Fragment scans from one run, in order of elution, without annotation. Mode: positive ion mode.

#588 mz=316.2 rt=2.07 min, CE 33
High at m/z 216.1.
Mid at m/z 176.1.
Low at m/z 159.0,184.2,217.1,260.2.

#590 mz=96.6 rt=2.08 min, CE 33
High at m/z 96.9.
Low at m/z 79.0.

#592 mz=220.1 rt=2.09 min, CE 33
High at m/z 90.0,202.1.
Mid at m/z 184.0.
Low at m/z 71.9,116.0,174.1.

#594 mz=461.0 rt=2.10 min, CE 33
High at m/z 242.2.

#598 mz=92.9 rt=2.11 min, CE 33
High at m/z 93.0.
Low at m/z 61.0,74.0,74.9.

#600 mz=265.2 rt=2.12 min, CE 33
High at m/z 176.9,248.2.
Mid at m/z 114.0,115.0,152.1,206.0,249.2.
Low at m/z 89.0,98.0,178.0,207.2,223.3.

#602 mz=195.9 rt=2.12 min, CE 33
High at m/z 164.0.
Mid at m/z 163.2.
Low at m/z 177.0,178.0,179.0,181.8.

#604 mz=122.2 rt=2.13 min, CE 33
High at m/z 104.9,122.0.
Low at m/z 104.2.

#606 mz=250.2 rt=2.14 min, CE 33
High at m/z 83.9.

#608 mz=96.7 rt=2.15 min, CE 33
High at m/z 96.8.
Low at m/z 67.9,68.9,78.9.

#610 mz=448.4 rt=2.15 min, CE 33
High at m/z 259.2,284.1,301.2,319.3,406.4,430.4.
Mid at m/z 260.1,277.2,302.2,388.3,407.4,431.4.
Low at m/z 285.2,303.1,320.4,402.5,413.1,432.4.

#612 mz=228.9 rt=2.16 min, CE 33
High at m/z 211.2,212.1.
Mid at m/z 69.9,116.0,122.0,184.2,196.1,210.0.
Low at m/z 151.0,155.1,169.0,182.2,183.1,187.3,192.9,196.9,200.1,215.1.

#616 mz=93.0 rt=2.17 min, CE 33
High at m/z 93.0.
Low at m/z 56.8,61.0,64.8,73.8,75.0,90.9.

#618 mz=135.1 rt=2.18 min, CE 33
High at m/z 89.0.
Mid at m/z 135.0.
Low at m/z 106.9,117.1.

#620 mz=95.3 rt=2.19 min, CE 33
High at m/z 94.0,94.9.

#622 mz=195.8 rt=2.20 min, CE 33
High at m/z 163.9.
Mid at m/z 163.1.
Low at m/z 177.0,178.0,179.0,181.8.

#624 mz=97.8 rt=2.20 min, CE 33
High at m/z 97.8.
Low at m/z 54.9,68.8.

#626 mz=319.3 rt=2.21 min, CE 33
High at m/z 277.3,284.2,302.2.
Mid at m/z 278.3,301.4.
Low at m/z 234.1,259.3,285.3,303.3.

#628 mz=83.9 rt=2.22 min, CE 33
High at m/z 83.9.
Low at m/z 83.0.

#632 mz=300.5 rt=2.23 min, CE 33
High at m/z 193.2,250.4.
Mid at m/z 216.2,230.3,234.2,272.3,281.9,283.1.
Low at m/z 123.0,143.0,158.9,184.3,202.0,206.2,235.0,245.3,251.3.

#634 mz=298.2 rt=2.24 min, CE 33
High at m/z 280.9.
Low at m/z 163.0,279.5.

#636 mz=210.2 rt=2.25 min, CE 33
High at m/z 192.1,193.1.
Mid at m/z 191.0.

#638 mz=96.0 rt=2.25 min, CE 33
High at m/z 95.0,95.9.

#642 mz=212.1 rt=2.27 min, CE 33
High at m/z 193.0,194.0.
Mid at m/z 192.0.
Low at m/z 195.1.

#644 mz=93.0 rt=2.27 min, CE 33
High at m/z 93.0.
Low at m/z 60.9.

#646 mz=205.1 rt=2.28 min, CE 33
High at m/z 188.0.

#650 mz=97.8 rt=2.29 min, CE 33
High at m/z 97.9.
Low at m/z 68.9.

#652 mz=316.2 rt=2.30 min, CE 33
High at m/z 102.1.
Mid at m/z 123.0,184.1.
Low at m/z 114.8,128.0,132.9,255.1.

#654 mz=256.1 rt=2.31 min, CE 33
High at m/z 239.2.
Low at m/z 237.2.

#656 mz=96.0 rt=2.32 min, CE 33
High at m/z 94.9,96.0.

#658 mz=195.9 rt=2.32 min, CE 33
High at m/z 163.9.
Low at m/z 177.0,178.0,178.9,181.9.

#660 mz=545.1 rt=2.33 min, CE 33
High at m/z 366.2,527.9.
Mid at m/z 330.2,348.1.
Low at m/z 320.2,491.8,510.2,527.0.

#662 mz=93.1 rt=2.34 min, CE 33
High at m/z 92.9.
Low at m/z 60.9,62.0,74.2,75.0.

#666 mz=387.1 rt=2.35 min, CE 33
High at m/z 190.1,351.9.
Mid at m/z 173.9,322.8.
Low at m/z 349.9,369.3,370.1.

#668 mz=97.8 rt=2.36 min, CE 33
High at m/z 97.8.
Low at m/z 54.8,68.9,70.0,78.9,94.9.

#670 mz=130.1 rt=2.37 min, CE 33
High at m/z 130.1.
Low at m/z 73.9.

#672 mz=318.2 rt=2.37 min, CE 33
High at m/z 205.0,229.2,247.0,265.1,301.0.
Mid at m/z 187.0.
Low at m/z 121.0,179.1,180.1,282.5,283.2,299.8.

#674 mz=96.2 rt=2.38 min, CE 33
High at m/z 95.9.
Low at m/z 67.9.

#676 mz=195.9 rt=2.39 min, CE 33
High at m/z 163.9.
Mid at m/z 163.0.
Low at m/z 177.0,178.0,179.1,181.8.

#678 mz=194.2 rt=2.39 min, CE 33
High at m/z 176.8.
Mid at m/z 161.8.
Low at m/z 116.9,134.9,149.0,159.0,161.1,175.1.

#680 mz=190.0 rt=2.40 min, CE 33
High at m/z 172.8.

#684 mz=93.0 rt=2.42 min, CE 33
High at m/z 93.1.
Low at m/z 61.0,72.0,74.0,74.8.

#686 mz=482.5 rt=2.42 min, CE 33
High at m/z 465.4.
Mid at m/z 297.1,311.2,312.2,383.4,394.3,408.2,411.2,464.3,466.4.
Low at m/z 155.1,271.1,314.2,330.4,393.3,395.4,412.3,423.4.

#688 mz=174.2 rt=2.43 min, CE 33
High at m/z 117.9,156.1,174.1.
Mid at m/z 71.8,99.9,114.0,157.1.
Low at m/z 57.4,58.0,62.0,116.1,119.1,127.0,128.0,130.0,132.1,140.9,155.1.

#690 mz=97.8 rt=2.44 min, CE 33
High at m/z 98.0.
Low at m/z 69.0.

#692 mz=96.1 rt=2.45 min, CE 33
High at m/z 95.0,96.0.

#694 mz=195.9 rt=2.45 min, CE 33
High at m/z 163.8.
Low at m/z 176.9,178.0,179.0,181.3,182.0.

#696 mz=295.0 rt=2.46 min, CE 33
High at m/z 277.4,278.0.
Mid at m/z 223.7.
Low at m/z 193.0,197.9,232.9,250.4,251.1,262.0,276.3.

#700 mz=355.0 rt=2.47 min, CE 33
High at m/z 193.0.

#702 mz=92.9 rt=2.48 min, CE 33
High at m/z 93.0.
Low at m/z 59.9,61.0.

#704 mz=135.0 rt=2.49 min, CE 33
High at m/z 89.0,134.9.
Low at m/z 106.9,116.9.

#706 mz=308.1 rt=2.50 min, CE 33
High at m/z 272.3.
Mid at m/z 273.3.
Low at m/z 200.2.

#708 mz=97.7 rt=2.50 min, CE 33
High at m/z 97.9.
Low at m/z 69.0.

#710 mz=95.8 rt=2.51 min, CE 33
High at m/z 95.0,95.9.

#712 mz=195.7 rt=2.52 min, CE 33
High at m/z 163.8.
Low at m/z 177.0,178.0,179.0,182.0.

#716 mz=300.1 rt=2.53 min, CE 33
High at m/z 283.2.

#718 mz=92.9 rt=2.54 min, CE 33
High at m/z 92.9.
Low at m/z 60.9,74.9.

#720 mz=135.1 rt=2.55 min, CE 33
High at m/z 89.0,135.1.
Low at m/z 106.9,116.9.

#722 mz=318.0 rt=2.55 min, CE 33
High at m/z 138.9,300.9.
Low at m/z 121.0,180.1,300.1.

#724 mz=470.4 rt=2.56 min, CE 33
High at m/z 220.1,308.3.
Mid at m/z 163.0,221.1,291.3,309.3,452.4,453.4.
Low at m/z 234.1,237.2,290.1,292.3,334.4,451.3,454.3.

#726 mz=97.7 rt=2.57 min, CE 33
High at m/z 97.9.
Low at m/z 54.9,69.0.

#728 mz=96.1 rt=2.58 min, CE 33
High at m/z 94.9,95.9.

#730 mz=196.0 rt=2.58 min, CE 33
High at m/z 163.9.
Low at m/z 177.0,178.1,179.0,181.9.

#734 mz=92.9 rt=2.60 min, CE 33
High at m/z 93.0.
Low at m/z 60.8,64.2,75.0.

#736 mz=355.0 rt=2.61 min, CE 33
High at m/z 162.9.
Low at m/z 145.0.

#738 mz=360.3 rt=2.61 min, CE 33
High at m/z 163.0,181.0.
Mid at m/z 180.3,325.0.
Low at m/z 197.2,198.1,342.5.

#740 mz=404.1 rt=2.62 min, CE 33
High at m/z 225.0.
Mid at m/z 207.1.
Low at m/z 180.1,386.6.

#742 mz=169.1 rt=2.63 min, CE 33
High at m/z 151.1.

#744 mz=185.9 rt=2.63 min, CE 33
High at m/z 109.9,167.1,169.2.
Mid at m/z 111.0,156.9,168.1.
Low at m/z 139.1,142.1,154.0,158.0.

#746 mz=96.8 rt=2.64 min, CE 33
High at m/z 96.8.
Low at m/z 68.0,69.0.

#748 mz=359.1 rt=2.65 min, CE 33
High at m/z 191.0.
Mid at m/z 190.0.
Low at m/z 192.1.

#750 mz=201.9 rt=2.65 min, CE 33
High at m/z 185.1.
Mid at m/z 102.0,156.0,183.0,184.1.
Low at m/z 129.0,141.2,145.1,155.0,158.9,167.1,170.2,171.9,173.2,174.1.

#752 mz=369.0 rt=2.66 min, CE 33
High at m/z 185.1.
Low at m/z 110.0,184.2.

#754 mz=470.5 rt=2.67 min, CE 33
High at m/z 220.0,308.4.
Mid at m/z 163.0,221.1,291.3,309.3,452.4,453.3.
Low at m/z 234.3,237.2,290.4,292.3,334.4,454.4.

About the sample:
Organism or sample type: Nicotiana tabacum
Material: leaf
Strain: White Burley
Method: LC-MS positive ion mode, Thermo LTQ
Title: M-CMV infected Nicotiana tabacum
